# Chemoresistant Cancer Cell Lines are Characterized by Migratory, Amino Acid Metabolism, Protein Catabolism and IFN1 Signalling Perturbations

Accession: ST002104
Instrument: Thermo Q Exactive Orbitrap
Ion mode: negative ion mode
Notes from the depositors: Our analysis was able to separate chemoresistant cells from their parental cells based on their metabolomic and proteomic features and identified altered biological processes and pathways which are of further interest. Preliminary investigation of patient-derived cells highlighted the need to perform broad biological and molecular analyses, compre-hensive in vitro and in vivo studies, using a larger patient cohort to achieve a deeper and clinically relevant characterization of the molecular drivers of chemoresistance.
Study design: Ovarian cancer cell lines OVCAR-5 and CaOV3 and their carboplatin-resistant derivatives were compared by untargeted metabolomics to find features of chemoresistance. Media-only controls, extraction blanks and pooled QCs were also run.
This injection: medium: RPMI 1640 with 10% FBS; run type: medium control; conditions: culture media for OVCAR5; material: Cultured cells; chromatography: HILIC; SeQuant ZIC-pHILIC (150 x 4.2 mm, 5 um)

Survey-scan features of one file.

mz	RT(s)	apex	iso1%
181.0602	862	8.3e5	-
132.8571	862	7.7e5	-
547.1679	862	6.3e5	-
114.0274	862	5.4e5	-
166.0385	862	4.9e5	-
417.0774	862	3.7e5	-
115.0035	862	2.9e5	-
130.0617	863	2.2e6	-
101.0209	863	2.5e5	-
188.0206	863	2.4e5	-
131.0348	864	2.3e6	-
125.0242	864	4.9e5	-
237.0144	864	3.8e5	-
96.9219	864	2.8e5	-
87.0085	865	8.3e5	-
216.9894	865	6.2e5	-
168.0354	865	3.4e5	-
116.9723	866	3.7e5	-
168.8286	866	3.6e5	-
225.0611	867	7.2e5	-
95.0136	867	5.4e5	-
215.1178	867	3.4e5	-
89.0219	867	3.1e5	-
236.0768	868	7.1e5	-
166.0275	868	6.1e5	-
120.0382	868	4.9e5	-
145.0616	868	2.2e5	-
168.8415	868	2.1e5	-
162.0487	869	7.2e5	-
269.0873	869	3.2e5	-
214.9490	870	4.4e5	-
293.0985	870	2.1e6	-
214.9872	870	9.1e5	-
337.0996	870	4.8e5	-
127.0511	870	3.5e5	-
132.8852	871	1.3e6	-
298.1138	871	1.0e6	-
134.8510	871	8.8e5	-
132.8538	871	6.5e5	-
96.9788	871	4.8e5	-
587.2017	871	3.8e5	-
215.0495	872	2.2e6	-
193.0132	872	2.2e6	-
246.0567	872	1.5e6	-
373.0759	872	7.9e5	-
115.0397	872	2.8e5	-
267.0915	873	4.1e5	-
251.9173	873	4.1e5	-
214.9923	874	2.2e6	-
195.0099	874	7.6e5	-
383.0995	874	6.4e5	-
329.0755	874	5.6e5	-
375.0734	874	4.2e5	-
99.9701	874	3.9e5	-
215.0775	875	1.2e6	-
263.1343	875	4.9e5	-
145.0614	875	4.1e5	-
154.0274	875	3.9e5	-
272.0541	875	3.6e5	-
194.0458	876	8.1e5	-
253.9142	876	5.6e5	-
134.8736	877	1.7e6	-
217.0575	877	6.5e5	-
123.0614	877	4.4e5	-
96.9816	878	4.3e5	-
152.8832	878	4.2e5	-
215.1137	879	4.6e5	-
215.0728	880	1.8e6	-
132.8880	880	9.0e5	-
214.9861	880	6.4e5	-
150.8866	880	4.5e5	-
168.8431	880	4.0e5	-
88.0402	881	7.1e5	-
248.0535	881	6.6e5	-
175.0611	881	3.8e5	-
115.0397	881	2.7e5	-
215.1179	882	3.9e5	-
403.0811	883	5.3e5	-
199.1336	883	3.3e5	-
396.0990	884	6.4e5	-
214.9501	884	4.7e5	-
96.9629	885	6.4e5	-
190.0382	885	4.4e5	-
100.9710	885	2.8e5	-
214.9921	886	2.0e6	-
196.0642	886	4.0e5	-
215.0666	887	1.8e6	-
585.2047	887	3.0e5	-
96.9795	887	3.0e5	-
217.0011	888	7.6e5	-
196.0724	888	7.6e5	-
193.9788	891	5.4e5	-
89.9695	891	3.5e5	-
265.0827	891	2.0e6	-
377.0850	891	6.5e5	-
140.9755	892	6.5e5	-
129.0554	893	1.1e6	-
99.9701	893	7.3e5	-
376.0390	893	6.7e5	-
96.9794	893	5.3e5	-
397.0927	894	1.4e6	-
92.0670	894	4.4e5	-
313.1127	895	1.1e6	-
216.9886	895	1.0e6	-
150.0226	895	6.9e5	-
167.8291	895	6.0e5	-
216.9948	896	2.3e6	-
488.3080	896	2.0e6	-
217.0076	896	1.9e6	-
134.8861	896	1.3e6	-
217.0575	896	1.3e6	-
301.0528	896	1.2e6	-
216.6357	896	7.3e5	-
327.1297	896	7.0e5	-
713.4726	897	2.0e6	-
239.1230	897	1.0e6	-
195.8109	898	2.2e6	-
160.8417	898	2.1e6	-
199.8051	898	2.1e6	-
162.8389	898	2.0e6	-
272.9915	898	7.8e5	-
280.9250	898	5.8e5	-
225.0282	898	5.7e5	-
261.1369	899	2.0e6	-
174.0407	899	5.6e5	-
142.9727	899	4.9e5	-
205.0173	900	1.0e6	-
217.0005	900	7.9e5	-
152.0722	900	5.9e5	-
263.1343	900	4.8e5	-
291.1309	901	1.6e6	-
90.0276	901	4.3e5	-
134.8830	901	1.5e6	-
145.0812	901	1.4e6	-
714.4765	901	8.8e5	-
96.9806	901	5.9e5	-
168.8286	901	5.7e5	-
167.8291	901	5.6e5	-
489.3025	902	2.1e6	-
197.0221	902	9.0e5	-
129.0384	902	8.2e5	-
336.0790	902	4.1e5	-
388.0211	902	4.0e5	-
98.9735	903	9.3e5	-
134.8507	903	6.9e5	-
102.0558	904	8.1e5	-
132.8484	905	9.7e5	-
186.0406	905	6.5e5	-
238.1293	905	6.1e5	-
92.0673	905	4.3e5	-
371.0698	905	4.2e5	-
314.0965	906	9.1e5	-
715.4717	907	9.2e5	-
490.3057	907	8.1e5	-
134.9057	907	2.9e5	-
132.8780	909	1.4e6	-
204.0040	909	1.2e6	-
175.8280	909	1.2e6	-
171.0661	909	4.5e5	-
134.8854	910	1.0e6	-
462.9889	910	4.8e5	-
291.2095	910	3.1e5	-
260.9796	911	2.3e6	-
258.9820	911	1.7e6	-
134.8566	911	1.5e6	-
132.8853	911	1.3e6	-
132.8571	911	1.2e6	-
136.8812	911	5.5e5	-
262.9760	911	5.0e5	-
145.0831	911	4.9e5	-
134.8544	911	1.7e6	-
232.7635	911	1.7e6	-
134.8512	911	8.8e5	-
96.9631	911	7.1e5	-
96.9808	911	7.1e5	-
147.0295	911	5.2e5	-
160.0614	911	5.1e5	-
225.1606	911	4.1e5	-
103.9987	911	3.3e5	-
234.7610	912	1.2e6	-
296.0861	912	2.4e5	-
134.8464	913	1.6e6	-
132.8534	913	1.3e6	-
319.0063	913	4.6e5	-
300.0813	913	3.1e5	-
132.8778	914	1.0e6	-
230.7660	915	1.0e6	-
312.0935	915	5.5e5	-
236.7586	915	5.4e5	-
310.0810	916	3.5e5	-
183.1389	916	2.6e5	-
92.0670	916	2.6e5	-
225.0991	917	1.4e6	-
191.9856	917	1.0e6	-
132.0194	917	8.4e5	-
208.9341	917	7.2e5	-
116.0714	917	4.3e5	-
267.0716	917	4.0e5	-
213.9541	917	2.9e5	-
178.8151	918	1.5e6	-
132.8872	918	8.6e5	-
132.0142	918	6.9e5	-
345.0082	918	6.6e5	-
249.9440	918	2.9e5	-
155.0651	918	2.9e5	-
98.9785	918	2.7e5	-
132.8572	919	1.0e6	-
180.8126	919	6.9e5	-
218.7781	919	5.2e5	-
247.9471	919	4.7e5	-
176.0716	919	3.6e5	-
88.0402	920	2.2e6	-
216.7802	920	9.1e5	-
168.0066	920	7.3e5	-
265.0675	920	6.5e5	-
212.7854	920	5.1e5	-
442.0687	920	4.1e5	-
245.1026	920	4.0e5	-
211.9707	920	4.0e5	-
193.0351	920	2.9e5	-
152.8832	920	2.0e5	-
134.8443	921	1.0e6	-
214.7828	921	9.1e5	-
176.8171	921	8.0e5	-
126.9978	921	6.2e5	-
133.0275	921	6.1e5	-
96.9570	921	5.8e5	-
331.0133	921	5.1e5	-
100.9709	921	4.0e5	-
292.0600	921	3.8e5	-
211.9559	921	2.9e5	-
163.8397	921	2.3e5	-
114.0195	921	1.7e6	-
286.0653	921	3.7e5	-
191.0016	921	3.2e5	-
95.0249	921	2.6e5	-
189.0045	922	5.8e5	-
169.0196	923	1.0e6	-
137.0534	923	1.0e6	-
96.9630	923	6.5e5	-
164.8382	923	4.8e5	-
150.8865	923	2.9e5	-
98.9597	923	2.6e5	-
319.2404	924	2.7e5	-
125.0008	925	1.3e6	-
176.0424	926	1.8e6	-
164.0118	926	7.7e5	-
221.8001	927	1.3e6	-
225.7955	927	1.0e6	-
87.9724	928	1.4e6	-
413.9802	928	2.9e5	-
357.9812	928	2.8e5	-
461.9907	928	2.6e5	-
382.4854	928	2.3e5	-
123.9491	929	1.0e6	-
305.9763	929	7.6e5	-
405.9915	929	3.5e5	-
437.4859	929	2.7e5	-
144.8695	929	2.4e5	-
353.9869	929	2.1e5	-
513.9958	929	2.0e5	-
197.9728	930	2.0e6	-
144.9698	930	1.3e6	-
354.9848	930	1.2e6	-
409.9852	930	1.1e6	21
252.9729	930	4.3e5	-
127.9433	930	4.3e5	-
106.9226	930	4.0e5	-
328.4838	930	3.8e5	-
330.4810	930	3.7e5	-
458.9949	930	3.6e5	-
227.7932	930	3.1e5	-
435.4890	930	2.3e5	-
436.4876	930	2.3e5	-
307.9735	930	2.3e5	-
91.9665	930	2.3e5	-
489.4904	930	2.1e5	-
491.4876	930	2.1e5	-
301.9820	931	2.3e6	-
303.9791	931	1.7e6	-
462.9885	931	1.4e6	17
356.9822	931	1.3e6	-
89.9694	931	1.2e6	-
246.9818	931	1.2e6	-
299.9849	931	1.1e6	-
125.9461	931	1.0e6	-
460.9915	931	9.6e5	-
358.9788	931	6.5e5	-
355.9835	931	5.0e5	-
352.9882	931	4.9e5	-
466.9828	931	4.9e5	-
517.9890	931	3.5e5	-
515.9917	931	3.3e5	-
331.4793	931	2.9e5	-
302.9803	931	2.6e5	-
327.4853	931	2.3e5	-
381.4865	931	2.3e5	-
248.9789	932	1.9e6	-
250.9760	932	1.4e6	-
407.9880	932	9.9e5	29
199.9699	932	5.2e5	-
329.4824	932	5.1e5	-
108.9196	932	3.9e5	-
130.8889	932	2.3e5	-
96.9787	932	6.0e5	-
126.9034	932	3.0e5	-
200.9313	932	2.5e5	-
132.8856	933	7.4e5	-
132.8540	933	5.1e5	-
166.0086	933	2.6e5	-
98.9778	933	2.0e5	-
134.8852	935	4.8e5	-
96.9821	935	3.1e5	-
94.9248	936	2.3e6	-
134.8471	936	9.2e5	-
132.8500	936	7.6e5	-
136.8442	936	3.4e5	-
146.8664	936	3.0e5	-
178.9768	936	2.4e5	-
134.8236	936	2.3e5	-
128.9002	936	2.1e5	-
146.0456	937	5.8e5	-
212.0618	937	3.9e5	-
136.8728	937	3.2e5	-
98.9600	937	3.0e5	-
124.0072	938	2.4e6	-
134.8736	938	1.4e6	-
175.8282	938	1.2e6	-
258.9821	938	1.1e6	-
261.1371	938	1.1e6	-
132.8781	938	1.1e6	-
210.0649	938	1.1e6	-
134.8942	938	1.1e6	-
208.9341	938	1.1e6	-
260.9798	938	1.0e6	-
377.0851	938	8.8e5	-
138.8747	938	8.4e5	-
136.8770	938	8.0e5	-
268.8005	938	6.5e5	-
152.8833	938	5.8e5	-
150.8865	938	5.4e5	-
210.8421	938	5.3e5	-
181.9657	938	5.1e5	-
136.8913	938	5.1e5	-
285.0951	938	4.1e5	-
195.0506	938	3.9e5	-
248.0537	938	3.3e5	-
128.0299	938	2.9e5	-
105.0192	938	2.5e5	-
379.0830	938	2.3e5	-
220.7760	939	1.5e6	-
217.7804	939	7.4e5	-
246.0568	939	6.6e5	-
130.9569	939	4.0e5	-
189.9886	939	3.8e5	-
173.0453	939	2.0e5	-
213.7835	940	9.9e5	-
215.7819	940	9.4e5	-
134.8794	940	9.4e5	-
260.7300	940	9.2e5	-
132.8814	940	8.1e5	-
258.7325	940	6.6e5	-
211.7859	940	5.5e5	-
88.0038	940	3.9e5	-
263.1343	940	3.8e5	-
152.8668	940	3.7e5	-
136.8443	940	2.4e5	-
232.0467	940	2.3e5	-
195.8107	941	2.2e6	-
199.8048	941	1.3e6	-
226.7605	941	1.3e6	-
129.0192	941	9.9e5	-
118.9515	941	4.7e5	-
115.0398	941	4.0e5	-
256.2360	942	7.0e5	-
324.6587	942	5.9e5	-
174.9858	942	4.0e5	-
127.0400	942	2.2e5	-
142.9169	943	1.8e6	-
140.9190	943	1.7e6	-
131.0823	943	1.1e6	-
101.0605	943	8.9e5	-
132.0411	943	5.0e5	-
187.0972	943	4.7e5	-
233.0775	943	3.4e5	-
159.0660	943	3.0e5	-
163.9906	943	2.6e5	-
116.0352	943	2.4e5	-
128.0402	943	2.3e5	-
128.0713	943	2.1e5	-
128.0300	944	2.2e5	-
196.0702	944	2.1e5	-
283.8487	945	1.5e6	-
285.8463	945	1.2e6	-
243.8944	945	1.2e6	-
281.8514	945	8.2e5	-
287.8445	945	5.2e5	-
134.8824	945	4.8e5	-
157.0504	945	4.8e5	-
145.0697	945	4.5e5	-
